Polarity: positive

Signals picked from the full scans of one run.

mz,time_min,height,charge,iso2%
581.571,15.38,6.3e1,-,-
457.350,15.38,5.4e1,-,-
595.603,15.38,4.6e1,-,-
460.388,15.38,4.5e1,-,-
532.484,15.39,1.4e2,-,-
509.482,15.39,1.1e2,-,-
507.468,15.39,9.5e1,-,-
549.509,15.39,9.5e1,-,-
335.278,15.39,9.2e1,-,-
270.278,15.39,8.7e1,-,-
479.433,15.39,8.3e1,-,-
437.375,15.39,7.7e1,-,-
638.637,15.39,7.5e1,-,-
391.288,15.39,6.7e1,-,-
501.408,15.39,6.6e1,-,-
366.321,15.39,6.4e1,-,-
553.549,15.39,6.2e1,-,-
415.305,15.39,5.7e1,-,-
339.272,15.39,5.4e1,-,-
338.339,15.39,5.2e1,-,-
593.280,15.39,4.6e1,-,-
484.484,15.40,1.1e2,-,-
636.637,15.40,8.0e1,-,-
494.815,15.40,5.3e1,-,-
633.603,15.40,5.0e1,-,-
658.617,15.40,4.3e1,-,-
521.487,15.41,1.1e2,-,-
498.403,15.41,9.0e1,-,-
448.379,15.41,6.1e1,-,-
616.587,15.42,7.5e1,-,-
425.377,15.42,6.7e1,-,-
465.403,15.42,6.6e1,-,-
408.353,15.42,6.1e1,-,-
451.390,15.42,6.0e1,-,-
517.455,15.42,5.7e1,-,-
394.336,15.42,5.6e1,-,-
140.996,15.42,1.3e2,-,-
445.333,15.42,1.2e2,-,-
419.331,15.42,8.1e1,-,-
453.784,15.42,7.1e1,-,-
605.569,15.42,6.7e1,-,-
541.446,15.42,5.5e1,-,-
442.440,15.42,5.4e1,-,-
101.010,15.42,4.5e1,-,-
518.468,15.43,1.3e2,-,-
459.351,15.43,7.9e1,-,-
408.361,15.43,7.6e1,-,-
457.346,15.43,7.3e1,-,-
142.992,15.43,6.2e1,-,-
420.349,15.43,5.4e1,-,-
514.431,15.43,5.0e1,-,-
649.633,15.43,4.7e1,-,-
438.388,15.44,1.2e2,-,-
284.913,15.44,8.0e1,-,-
587.516,15.44,7.7e1,-,-
450.397,15.44,7.1e1,-,-
491.427,15.44,7.0e1,-,-
379.306,15.44,6.9e1,-,-
477.406,15.44,6.2e1,-,-
617.579,15.44,5.4e1,-,-
623.622,15.44,5.3e1,-,-
642.588,15.44,4.9e1,-,-
440.427,15.44,4.8e1,-,-
452.410,15.45,1.2e2,-,-
433.353,15.45,8.7e1,-,-
540.442,15.45,8.3e1,-,-
467.429,15.45,6.9e1,-,-
596.611,15.45,6.8e1,-,-
607.597,15.45,6.6e1,-,-
291.252,15.45,5.2e1,-,-
636.629,15.46,8.4e1,-,-
502.430,15.46,7.6e1,-,-
648.633,15.46,6.8e1,-,-
612.527,15.46,6.3e1,-,-
660.640,15.46,5.3e1,-,-
393.317,15.46,5.0e1,-,-
497.389,15.46,4.3e1,-,-
549.519,15.47,9.6e1,-,-
476.415,15.47,7.8e1,-,-
459.358,15.47,7.6e1,-,-
461.378,15.47,7.0e1,-,-
478.435,15.47,1.1e2,-,-
568.574,15.47,9.5e1,-,-
422.364,15.47,9.2e1,-,-
284.909,15.47,8.2e1,-,-
397.341,15.47,6.5e1,-,-
659.514,15.47,5.9e1,-,-
480.447,15.48,1.5e2,-,-
582.587,15.48,9.9e1,-,-
618.595,15.48,9.8e1,-,-
602.558,15.48,9.5e1,-,-
443.332,15.48,8.1e1,-,-
461.371,15.48,6.9e1,-,-
517.443,15.48,6.7e1,-,-
790.582,15.48,4.5e1,-,-
486.500,15.48,4.3e1,-,-
334.308,15.49,1.4e2,-,-
598.517,15.49,9.6e1,-,-
498.395,15.49,9.5e1,-,-
483.459,15.49,9.3e1,-,-
563.531,15.49,9.3e1,-,-
357.263,15.49,6.1e1,-,-
703.544,15.49,5.2e1,-,-
609.598,15.49,4.8e1,-,-
444.336,15.49,4.3e1,-,-
507.465,15.50,1.1e2,-,-
512.409,15.50,1.0e2,-,-
559.498,15.50,6.7e1,-,-
642.597,15.50,4.6e1,-,-
445.338,15.51,1.2e2,-,-
594.590,15.51,1.2e2,1,-
396.337,15.51,9.1e1,-,-
475.397,15.51,7.1e1,-,-
609.609,15.51,6.6e1,-,-
474.396,15.51,5.9e1,-,-
471.474,15.51,4.9e1,-,-
271.273,15.52,9.3e1,-,-
662.650,15.52,6.1e1,-,-
351.267,15.52,6.1e1,-,-
341.285,15.52,5.3e1,-,-
597.611,15.52,4.8e1,-,-
580.567,15.53,1.3e2,-,-
526.426,15.53,1.0e2,-,-
561.519,15.53,9.5e1,-,-
579.560,15.53,8.0e1,-,-
467.435,15.53,6.2e1,-,-
541.550,15.53,5.3e1,-,-
527.538,15.53,4.8e1,-,-
619.600,15.53,4.6e1,-,-
500.515,15.53,4.5e1,-,-
634.625,15.53,8.7e1,-,-
610.625,15.53,8.5e1,-,-
487.381,15.53,8.4e1,-,-
644.615,15.53,7.2e1,-,-
575.538,15.53,7.1e1,-,-
635.625,15.53,6.5e1,-,-
412.377,15.53,4.9e1,-,-
393.318,15.53,4.5e1,-,-
484.486,15.54,1.3e2,1,-
584.503,15.54,1.0e2,-,-
401.288,15.54,9.5e1,-,-
456.448,15.54,7.8e1,-,-
626.563,15.54,7.1e1,-,-
448.369,15.54,7.0e1,-,-
415.302,15.54,6.5e1,-,-
442.430,15.54,6.0e1,-,-
514.438,15.54,5.3e1,-,-
606.596,15.55,1.2e2,-,-
530.467,15.55,1.1e2,-,-
491.437,15.55,8.7e1,-,-
463.395,15.55,8.3e1,-,-
475.390,15.55,7.8e1,-,-
621.616,15.55,6.8e1,-,-
446.347,15.55,6.1e1,-,-
469.454,15.55,5.7e1,-,-
623.628,15.55,5.5e1,-,-
428.422,15.55,4.6e1,-,-
574.529,15.56,1.3e2,-,-
521.482,15.56,1.2e2,-,-
447.362,15.56,1.2e2,-,-
525.511,15.56,1.1e2,-,-
549.520,15.56,1.1e2,-,-
497.481,15.56,1.0e2,-,-
533.486,15.56,9.1e1,-,-
476.412,15.56,7.6e1,-,-
503.429,15.56,6.7e1,-,-
501.405,15.56,6.4e1,-,-
498.499,15.57,1.4e2,-,-
511.499,15.57,1.2e2,-,-
622.615,15.57,1.1e2,-,-
589.544,15.57,8.8e1,-,-
601.524,15.57,7.9e1,-,-
391.292,15.57,7.4e1,-,-
408.356,15.57,7.4e1,-,-
439.386,15.57,6.8e1,-,-
448.378,15.57,6.7e1,-,-
790.592,15.57,5.2e1,-,-
417.320,15.57,5.0e1,-,-
703.532,15.57,4.6e1,-,-
335.278,15.58,1.0e2,-,-
556.451,15.58,1.0e2,-,-
567.571,15.58,7.3e1,-,-
488.410,15.58,6.2e1,-,-
619.592,15.58,5.9e1,-,-
165.990,15.58,5.4e1,-,-
716.552,15.58,5.2e1,-,-
353.291,15.58,4.6e1,-,-
385.267,15.58,4.5e1,-,-
291.250,15.58,4.5e1,-,-
529.431,15.58,1.0e2,-,-
517.428,15.58,8.2e1,-,-
595.586,15.58,7.5e1,-,-
617.483,15.58,4.7e1,-,-
339.274,15.58,4.6e1,-,-
471.464,15.58,4.3e1,-,-
638.636,15.59,7.5e1,-,-
467.429,15.59,6.9e1,-,-
577.389,15.59,4.8e1,-,-
394.347,15.59,4.8e1,-,-
420.342,15.59,4.5e1,-,-
